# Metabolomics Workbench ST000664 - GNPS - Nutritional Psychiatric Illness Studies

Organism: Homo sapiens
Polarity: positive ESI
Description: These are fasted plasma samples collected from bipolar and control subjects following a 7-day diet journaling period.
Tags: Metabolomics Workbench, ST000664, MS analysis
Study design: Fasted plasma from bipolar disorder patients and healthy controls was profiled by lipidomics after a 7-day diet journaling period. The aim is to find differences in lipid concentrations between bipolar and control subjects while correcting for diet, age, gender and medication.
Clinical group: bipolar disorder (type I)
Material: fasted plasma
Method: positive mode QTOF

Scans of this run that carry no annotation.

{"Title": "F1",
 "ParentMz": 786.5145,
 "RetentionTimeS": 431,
 "MZ": [86.0986, 125.0011, 184.0740, 184.8509, 184.9638, 185.0697, 185.1687, 502.3294, 506.3601, 524.3706, 603.5322, 784.0761],
 "height": [4, 9, 100, 3, 7, 2, 3, 3, 2, 8, 4, 25]}

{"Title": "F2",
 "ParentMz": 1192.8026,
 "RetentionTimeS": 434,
 "MZ": [184.0732, 259.1695, 264.2687, 534.5226, 535.5311, 552.5347, 760.5887, 760.6395, 761.5790, 785.4800, 786.5942, 787.5963, 788.6119, 808.5775, 810.5821, 810.6171, 811.5950, 812.6135, 813.6145, 814.5947, 818.6216, 834.6053, 841.5128, 895.4645, 897.5848, 899.5897, 951.5193, 951.5455, 989.5535, 1007.5865, 1045.6378, 1063.6486, 1101.7006, 1119.7131, 1175.7662, 1192.7942],
 "height": [5, 18, 1, 5, 2, 3, 3, 1, 2, 1, 57, 19, 2, 1, 1, 1, 1, 32, 15, 1, 1, 1, 2, 1, 3, 2, 1, 1, 1, 8, 1, 14, 1, 11, 6, 100]}

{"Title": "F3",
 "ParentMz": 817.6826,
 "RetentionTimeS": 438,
 "MZ": [184.0736, 185.0764, 634.5250, 758.5156, 759.5623, 759.6335],
 "height": [27, 1, 1, 7, 7, 100]}

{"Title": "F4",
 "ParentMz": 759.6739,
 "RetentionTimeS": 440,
 "MZ": [86.0975, 104.1070, 124.9996, 166.0619, 184.0727, 184.9611, 185.0749, 558.5604, 682.5495, 741.6243, 757.1995],
 "height": [3, 1, 7, 1, 100, 1, 2, 1, 1, 17, 10]}

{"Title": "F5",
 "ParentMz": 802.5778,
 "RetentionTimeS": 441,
 "MZ": [184.0731, 185.0761, 186.0773, 385.2742, 418.3096, 661.5540, 744.5889],
 "height": [82, 16, 5, 39, 19, 12, 100]}

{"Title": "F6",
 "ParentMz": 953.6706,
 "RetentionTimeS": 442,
 "MZ": [184.0729, 759.5549, 759.6360, 953.6671],
 "height": [14, 1, 100, 21]}

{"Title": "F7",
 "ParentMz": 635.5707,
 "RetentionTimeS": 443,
 "MZ": [245.2256, 246.2298, 261.2207, 262.2252, 263.2365, 264.2404, 335.2577, 336.2617, 337.2732, 338.2769, 339.2880, 340.2927, 526.4698, 544.4773, 599.5007, 600.5053, 617.5154, 618.5159],
 "height": [1, 1, 2, 2, 2, 2, 5, 6, 50, 56, 6, 7, 2, 1, 2, 100, 1, 73]}

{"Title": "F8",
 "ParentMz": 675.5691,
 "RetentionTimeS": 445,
 "MZ": [59.0623, 184.0746, 640.4921, 640.6252, 675.5640],
 "height": [20, 10, 4, 6, 100]}

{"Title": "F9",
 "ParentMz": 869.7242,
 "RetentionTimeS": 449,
 "MZ": [184.0733, 810.5994, 811.5755, 811.6639, 869.7141],
 "height": [18, 2, 3, 100, 11]}

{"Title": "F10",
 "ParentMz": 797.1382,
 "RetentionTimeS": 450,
 "MZ": [86.0983, 124.9996, 184.0733, 185.0765, 624.5648, 625.5682, 655.5630, 656.5688, 748.5563, 749.5508, 763.5974, 781.5997, 785.6477, 786.5850, 786.6503, 787.6031, 788.6126, 789.6180, 790.6201, 794.0699, 795.0757, 797.1494],
 "height": [1, 3, 100, 5, 3, 1, 10, 5, 3, 2, 1, 1, 8, 3, 8, 2, 67, 5, 2, 2, 1, 1]}

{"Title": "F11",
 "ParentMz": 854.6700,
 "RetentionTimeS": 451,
 "MZ": [184.0731, 796.6187, 854.6706],
 "height": [11, 100, 15]}

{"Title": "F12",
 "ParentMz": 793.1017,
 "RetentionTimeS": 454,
 "MZ": [125.0038, 184.0740, 185.0772, 186.0788, 187.0865, 386.2883, 492.3446, 503.8429, 506.3627, 605.5497, 607.5548, 609.5223, 609.6066, 628.4442, 657.9683, 733.5083, 734.5154, 734.5506, 734.5870, 735.5770, 735.6210, 763.5886, 766.5711, 773.6483, 774.6235, 774.6732, 775.5907, 785.6399, 788.6308, 788.6631, 789.6115, 789.6583, 790.1560, 790.6172, 790.6699, 793.1025],
 "height": [2, 37, 9, 11, 3, 3, 3, 1, 4, 5, 3, 3, 2, 3, 4, 11, 3, 4, 10, 5, 3, 2, 2, 2, 3, 3, 1, 2, 6, 1, 10, 2, 2, 10, 1, 100]}

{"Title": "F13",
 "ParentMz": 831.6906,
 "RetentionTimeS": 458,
 "MZ": [184.0743, 772.6204, 773.6498, 831.6939],
 "height": [35, 1, 92, 100]}

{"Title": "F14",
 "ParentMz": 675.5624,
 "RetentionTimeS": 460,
 "MZ": [59.0632, 184.0721, 313.2692, 360.3566, 640.6239, 675.5527],
 "height": [23, 22, 5, 3, 9, 100]}

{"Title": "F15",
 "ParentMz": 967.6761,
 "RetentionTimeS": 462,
 "MZ": [184.0734, 772.6222, 773.6499, 967.6751],
 "height": [14, 1, 100, 24]}

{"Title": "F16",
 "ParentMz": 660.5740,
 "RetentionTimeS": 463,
 "MZ": [117.0374, 119.0844, 121.1031, 133.1010, 135.1183, 189.1654, 199.1476, 203.1795, 245.2262, 247.2424, 259.2446, 265.2527, 269.2268, 271.2491, 285.1658, 287.2370, 313.2704, 337.2745, 339.2891, 361.2743, 363.2891, 483.3849, 551.4905, 625.5148, 643.4794, 643.5286],
 "height": [3, 1, 1, 1, 1, 1, 1, 5, 1, 2, 3, 1, 9, 1, 2, 15, 2, 10, 100, 16, 1, 43, 1, 51, 2, 46]}

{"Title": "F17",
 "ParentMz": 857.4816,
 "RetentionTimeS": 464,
 "MZ": [184.0736, 195.0363, 638.5746, 762.5761, 799.6660, 857.4811],
 "height": [20, 19, 2, 2, 100, 31]}

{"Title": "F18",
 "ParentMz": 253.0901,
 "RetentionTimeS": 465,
 "MZ": [59.0629, 88.9365, 114.9518, 116.9684, 134.9784, 152.9881, 195.0365, 253.0903],
 "height": [45, 2, 2, 65, 6, 3, 100, 12]}

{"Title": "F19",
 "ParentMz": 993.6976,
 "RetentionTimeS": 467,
 "MZ": [184.0735, 799.6655, 993.6916],
 "height": [12, 100, 24]}

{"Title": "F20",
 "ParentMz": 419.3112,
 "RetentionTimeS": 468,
 "MZ": [127.1477, 149.0214, 162.9488, 180.9583, 195.0387, 222.0183, 225.1669, 262.2484, 262.2560, 262.2669, 275.1694, 314.9877, 342.2677, 381.1449, 384.3070, 389.7671, 399.1557, 410.3063, 419.3138],
 "height": [1, 4, 16, 3, 1, 1, 1, 4, 2, 3, 1, 11, 1, 6, 3, 1, 3, 27, 100]}

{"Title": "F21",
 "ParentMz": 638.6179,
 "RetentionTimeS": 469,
 "MZ": [59.0629, 263.2354, 283.2627, 311.2931, 337.2728, 338.2769, 339.2862, 340.2933, 341.2975, 601.5078, 601.5294, 602.5220, 603.5244, 621.5396],
 "height": [1, 1, 3, 3, 8, 11, 19, 14, 11, 2, 2, 2, 100, 14]}

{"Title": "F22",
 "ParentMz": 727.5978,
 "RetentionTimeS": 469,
 "MZ": [59.0621, 59.0725, 313.2652, 642.5081, 686.4564, 727.6026],
 "height": [19, 5, 7, 7, 8, 100]}

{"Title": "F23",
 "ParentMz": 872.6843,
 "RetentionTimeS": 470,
 "MZ": [184.0731, 185.0764, 813.6824, 814.6542],
 "height": [15, 1, 4, 100]}

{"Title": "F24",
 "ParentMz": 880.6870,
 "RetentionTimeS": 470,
 "MZ": [184.0742, 814.6614, 820.5574, 821.6121, 822.6335, 832.6392, 880.6852],
 "height": [11, 1, 2, 1, 100, 1, 22]}

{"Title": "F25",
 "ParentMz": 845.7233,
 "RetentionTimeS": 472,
 "MZ": [184.0736, 769.6586, 787.5832, 787.6660, 845.7198],
 "height": [19, 1, 1, 100, 14]}

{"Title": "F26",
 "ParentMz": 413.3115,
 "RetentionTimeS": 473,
 "MZ": [59.0617, 67.0557, 82.0652, 104.1115, 118.9205, 136.9310, 146.8732, 148.8881, 162.9467, 180.9578, 184.0731, 184.0833, 222.0210, 232.9843, 236.2316, 240.0222, 240.0360, 250.9918, 264.2671, 264.2951, 293.0020, 311.0188, 319.1997, 353.0634, 404.3091, 413.3150],
 "height": [1, 1, 2, 1, 2, 1, 1, 3, 12, 1, 2, 1, 3, 16, 1, 1, 1, 4, 13, 1, 21, 8, 1, 2, 18, 100]}

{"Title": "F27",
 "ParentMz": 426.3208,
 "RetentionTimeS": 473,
 "MZ": [69.0759, 86.0949, 118.9223, 136.9277, 162.9461, 180.9543, 184.0730, 222.0202, 240.0286, 264.2709, 288.9204, 345.2180, 387.7817, 396.7784, 404.3260, 409.2820, 417.3112, 426.3184],
 "height": [1, 2, 1, 1, 14, 5, 3, 4, 2, 12, 1, 1, 2, 1, 2, 2, 12, 100]}

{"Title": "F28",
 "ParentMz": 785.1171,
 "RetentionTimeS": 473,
 "MZ": [86.0968, 125.0011, 149.1331, 184.0732, 185.0733, 252.2676, 264.2684, 282.2863, 340.3605, 586.5912, 587.6246, 588.6011, 601.5050, 604.5933, 604.6178, 605.5961, 605.6178, 622.6051, 723.4785, 725.5013, 750.5796, 760.5752, 766.6571, 766.7017, 767.6457, 767.6743, 782.5601, 785.1237],
 "height": [1, 5, 1, 100, 2, 1, 28, 4, 5, 22, 4, 9, 6, 31, 9, 7, 5, 10, 1, 5, 2, 14, 72, 4, 21, 3, 4, 3]}

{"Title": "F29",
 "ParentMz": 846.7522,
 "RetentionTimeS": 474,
 "MZ": [184.0735, 185.0767, 787.6633, 788.6654],
 "height": [18, 2, 8, 100]}

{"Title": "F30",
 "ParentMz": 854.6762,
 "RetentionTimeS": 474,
 "MZ": [184.0725, 788.6058, 788.7026, 794.5498, 794.6094, 794.6830, 795.5480, 796.6166, 806.6536, 807.1246, 837.5542],
 "height": [13, 8, 1, 2, 2, 5, 3, 100, 2, 1, 1]}

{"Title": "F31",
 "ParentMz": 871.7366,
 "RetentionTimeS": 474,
 "MZ": [184.0738, 795.6730, 813.6057, 813.6819, 871.7336],
 "height": [17, 1, 1, 100, 13]}

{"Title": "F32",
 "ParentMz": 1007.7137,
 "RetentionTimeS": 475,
 "MZ": [184.0730, 813.6830, 1007.7055],
 "height": [14, 100, 23]}

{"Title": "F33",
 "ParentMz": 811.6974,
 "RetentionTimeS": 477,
 "MZ": [184.0737, 185.0766, 264.2684, 265.2719, 613.6102, 626.5831, 627.5870, 628.5888, 630.6156, 631.6191, 649.6313, 652.5955, 750.5759, 751.5790, 752.5811, 776.5878, 787.6666, 793.6700, 809.0544, 809.6461],
 "height": [85, 4, 14, 8, 10, 6, 7, 21, 6, 37, 5, 5, 9, 8, 52, 8, 31, 100, 4, 45]}

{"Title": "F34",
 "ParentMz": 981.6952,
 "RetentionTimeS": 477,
 "MZ": [184.0735, 787.6660, 981.6938],
 "height": [14, 100, 22]}

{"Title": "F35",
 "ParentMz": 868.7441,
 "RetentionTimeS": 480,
 "MZ": [184.0732, 792.6697, 810.5992],
 "height": [11, 1, 100]}

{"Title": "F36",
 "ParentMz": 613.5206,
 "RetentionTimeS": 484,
 "MZ": [313.2747, 314.2783, 339.2901, 340.2937, 577.5176, 578.5206, 596.5314],
 "height": [36, 36, 35, 42, 4, 100, 10]}

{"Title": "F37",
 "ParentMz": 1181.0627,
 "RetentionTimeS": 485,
 "MZ": [313.2747, 319.2925, 339.2922, 551.5050, 569.4827, 569.5187, 577.5186, 586.5406, 595.5257, 612.5562, 788.6541, 1181.0524],
 "height": [23, 1, 22, 71, 1, 5, 76, 17, 9, 100, 3, 20]}

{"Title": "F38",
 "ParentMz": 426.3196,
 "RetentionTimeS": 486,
 "MZ": [86.0973, 118.9212, 136.9305, 162.9471, 180.9570, 184.0701, 222.0199, 240.0303, 262.2531, 264.2694, 295.2050, 336.8694, 345.2104, 354.8733, 381.1513, 392.3857, 396.7834, 409.3970, 411.3141, 417.3145, 426.3196],
 "height": [1, 1, 1, 12, 2, 1, 4, 2, 8, 3, 1, 1, 1, 1, 1, 1, 1, 2, 2, 22, 100]}

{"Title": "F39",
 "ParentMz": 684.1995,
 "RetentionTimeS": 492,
 "MZ": [73.0503, 147.0672, 207.0338, 221.0842, 266.9991, 281.0521, 295.1031, 324.9885, 339.0404, 341.0165, 355.0716, 359.0265, 400.9836, 429.0880, 475.0155, 489.0574, 684.1985],
 "height": [1, 1, 4, 4, 2, 4, 1, 1, 1, 16, 10, 2, 3, 26, 1, 1, 100]}

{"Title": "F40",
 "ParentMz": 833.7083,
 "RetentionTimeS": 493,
 "MZ": [184.0728, 650.5055, 650.5433, 650.5850, 671.6688, 774.5146, 774.5818, 775.6443, 833.7018],
 "height": [17, 1, 1, 1, 1, 2, 1, 3, 100]}
